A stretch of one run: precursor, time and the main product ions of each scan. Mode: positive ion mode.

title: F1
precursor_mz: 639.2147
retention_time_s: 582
mz: [639.2183,191.1463,162.1016,311.2914,440.3755,636.6044,637.1055,165.1654,631.7642,536.4568,202.2476,636.4778]
y: [1.000,0.224,0.195,0.133,0.126,0.123,0.113,0.108,0.086,0.081,0.047,0.037]

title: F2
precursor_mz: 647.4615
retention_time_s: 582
mz: [535.3323,647.4706,479.2638,591.4019,536.3263,207.2038,322.2077,377.2988,431.2941,423.2098,141.1001,329.1672,605.7539,644.5695,363.3206,504.9191,537.3663,645.5903,391.2710,540.1191,629.5463,561.4626]
y: [1.000,0.602,0.521,0.519,0.319,0.272,0.202,0.186,0.183,0.181,0.178,0.175,0.170,0.170,0.167,0.147,0.128,0.126,0.120,0.113,0.073,0.055]

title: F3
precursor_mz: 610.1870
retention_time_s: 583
mz: [610.1826,355.0718,356.0722,357.0670,239.0961,101.0724,384.9547,455.8603,221.0851,285.0087,372.0905,415.0254,372.1289,282.0436,141.0895,324.3021,400.9702,386.9397,418.9897,127.0776,608.4265,296.1062,401.9809,577.1253,454.3944,225.0408,299.3012,508.4380,565.3669,608.5720,299.0601,402.9647,344.9662,401.0593,207.0343,578.1357]
y: [1.000,0.707,0.569,0.265,0.192,0.168,0.151,0.149,0.146,0.136,0.124,0.119,0.118,0.117,0.113,0.111,0.108,0.106,0.099,0.098,0.096,0.093,0.093,0.092,0.091,0.088,0.086,0.086,0.086,0.085,0.082,0.080,0.073,0.069,0.065,0.064]

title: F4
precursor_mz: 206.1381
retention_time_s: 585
mz: [178.1121,163.0711,149.1040]
y: [1.000,0.703,0.149]

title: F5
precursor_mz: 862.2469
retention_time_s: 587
mz: [862.2486,678.5070,589.3115,202.0984,429.0788,477.9922,197.1423,859.3013,521.4131,843.8931,856.4322,859.2214,860.0696,675.3433,859.7238]
y: [1.000,0.255,0.210,0.189,0.158,0.156,0.134,0.097,0.085,0.080,0.080,0.064,0.057,0.045,0.042]

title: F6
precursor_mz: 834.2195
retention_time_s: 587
mz: [355.0690,834.2227,223.0664,299.0562,445.1145,300.0651,371.1046,225.0453,429.0838,224.0975,282.0596,341.0124,169.1013,356.0685,268.0001,284.9709,519.1390,503.1157,281.0539,266.9946,523.1074,695.4672,269.9773,448.0964,283.0549,415.0354,373.1047,297.0757,343.0125,384.7081,445.0786,357.0257,355.0108,359.0304,754.9561,831.7222]
y: [1.000,0.433,0.396,0.342,0.286,0.282,0.282,0.281,0.248,0.207,0.207,0.207,0.203,0.190,0.164,0.162,0.161,0.157,0.143,0.133,0.130,0.118,0.114,0.114,0.108,0.108,0.106,0.104,0.103,0.103,0.103,0.097,0.095,0.095,0.095,0.087]

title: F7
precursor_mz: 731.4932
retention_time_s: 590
mz: [687.4415,686.4352,731.4827,688.4396,663.4519,607.3830,664.4471,685.4460,727.4725,420.0955,383.1404,439.2130,664.3621,440.2037,712.9232,729.4657,496.2665,728.4645,694.8950,648.4246,723.3803,729.6684,552.3251,687.7542,729.5974,672.4251,686.3056,609.3802,691.9689,689.4773,663.4998,686.3596,704.1910]
y: [1.000,0.762,0.711,0.385,0.088,0.086,0.068,0.067,0.059,0.054,0.051,0.051,0.044,0.040,0.039,0.039,0.038,0.035,0.034,0.032,0.031,0.031,0.030,0.030,0.028,0.028,0.027,0.027,0.026,0.026,0.024,0.024,0.023]

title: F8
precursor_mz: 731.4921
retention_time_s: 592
mz: [687.4398,686.4389,731.4912,688.4475,663.4533,495.2632,607.3977,728.4567,551.3311,689.4554,727.4614,687.3762,728.5024,688.3770,438.1933,704.3691,307.3133,691.4104,610.3981,372.1048,665.4641,327.0728]
y: [1.000,0.604,0.531,0.318,0.142,0.074,0.070,0.062,0.058,0.054,0.037,0.032,0.027,0.026,0.024,0.024,0.023,0.023,0.022,0.021,0.021,0.021]

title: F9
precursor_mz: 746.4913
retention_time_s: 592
mz: [495.2642,663.4554,551.3329,439.2036,664.4611,607.3907,552.3391,327.0762,608.3948,84.0621,383.1393,84.0450,746.4803,83.0568,496.2705,685.4362,85.0817,665.4554,553.3638,384.1393,686.4439,440.2088,385.1511,87.0526,743.4966,80.0610,395.1731,329.0970,687.4465,325.0740,307.1110,224.9866,364.1732,308.1159,609.4111,665.4947]
y: [1.000,0.989,0.904,0.705,0.674,0.638,0.495,0.250,0.238,0.217,0.158,0.151,0.138,0.127,0.125,0.111,0.095,0.094,0.092,0.091,0.089,0.085,0.081,0.079,0.071,0.068,0.065,0.058,0.056,0.055,0.050,0.049,0.045,0.042,0.042,0.042]

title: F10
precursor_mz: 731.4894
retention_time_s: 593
mz: [687.4357,686.4362,688.4417,731.4874,439.2027,495.2677,607.3960,663.4399,689.4505,664.4546,729.4888,383.1593,551.3368,571.3941,687.5905,688.5004,656.5626,727.4677,631.6839,692.7317,523.0688,251.0355,693.9593]
y: [1.000,0.684,0.652,0.614,0.348,0.292,0.270,0.261,0.241,0.163,0.161,0.159,0.155,0.153,0.115,0.107,0.101,0.097,0.081,0.054,0.052,0.038,0.034]

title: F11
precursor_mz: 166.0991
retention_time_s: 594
mz: [125.0783,166.0981,109.0797,124.0816,150.0734,149.0665]
y: [1.000,0.695,0.326,0.305,0.234,0.170]

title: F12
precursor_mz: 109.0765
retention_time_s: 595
mz: [109.0755,94.5622,80.9399,82.3910]
y: [1.000,0.204,0.184,0.090]

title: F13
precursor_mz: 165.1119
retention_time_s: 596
mz: [165.1119,149.0850,107.0583,124.1058]
y: [1.000,0.087,0.086,0.064]

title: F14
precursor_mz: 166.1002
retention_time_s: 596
mz: [166.0963,124.0837,125.0829,108.0846,148.0724,108.0417,125.1629,121.0442,123.0888,149.0642,126.0761]
y: [1.000,0.381,0.381,0.198,0.144,0.121,0.092,0.089,0.089,0.075,0.064]

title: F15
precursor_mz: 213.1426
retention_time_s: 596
mz: [213.1421,111.0322,195.1339,171.1939,170.1907,171.1031]
y: [1.000,0.224,0.191,0.167,0.149,0.116]

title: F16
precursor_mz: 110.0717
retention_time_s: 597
mz: [110.0711,109.0760]
y: [1.000,0.066]

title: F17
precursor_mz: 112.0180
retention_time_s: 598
mz: [100.0135,109.0197,100.9570,95.0870,110.0175,106.0111,91.0168,85.9945,89.0028,84.9947,99.9648,79.9971,104.9519,92.0048,107.0168,86.9398,102.0364]
y: [1.000,0.224,0.210,0.183,0.167,0.163,0.161,0.141,0.140,0.132,0.130,0.125,0.125,0.112,0.111,0.075,0.069]

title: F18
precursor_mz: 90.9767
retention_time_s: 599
mz: [88.0046,89.0024,79.9950,88.0252,84.9923,83.9972,88.9543,89.1160,89.0741,88.1158]
y: [1.000,0.526,0.169,0.135,0.104,0.075,0.052,0.037,0.034,0.024]

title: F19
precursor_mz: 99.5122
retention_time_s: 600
mz: [88.0070,97.0082,87.0028,98.0054,89.0008,80.0007,84.9993,90.0000,86.9415,91.0066,74.9398,93.9538,90.9653,93.1204]
y: [1.000,0.829,0.657,0.621,0.356,0.318,0.248,0.242,0.239,0.239,0.174,0.153,0.123,0.049]

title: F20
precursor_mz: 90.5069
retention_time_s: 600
mz: [88.0059,87.0033,78.9980,88.9998,77.9988,83.9974,84.9943,79.9958]
y: [1.000,0.551,0.230,0.224,0.204,0.122,0.104,0.103]

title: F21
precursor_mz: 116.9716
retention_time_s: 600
mz: [116.9713,108.9610,74.9362,92.9468,110.9496]
y: [1.000,0.473,0.349,0.340,0.230]

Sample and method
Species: Homo sapiens
MS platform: maXis
Dentition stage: Mixed
Method: C18 reverse phase, ESI positive, maXis
Material: saliva
Extract: methanol-water (4:1)
Clinical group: healthy, caries free
Study: Children Saliva
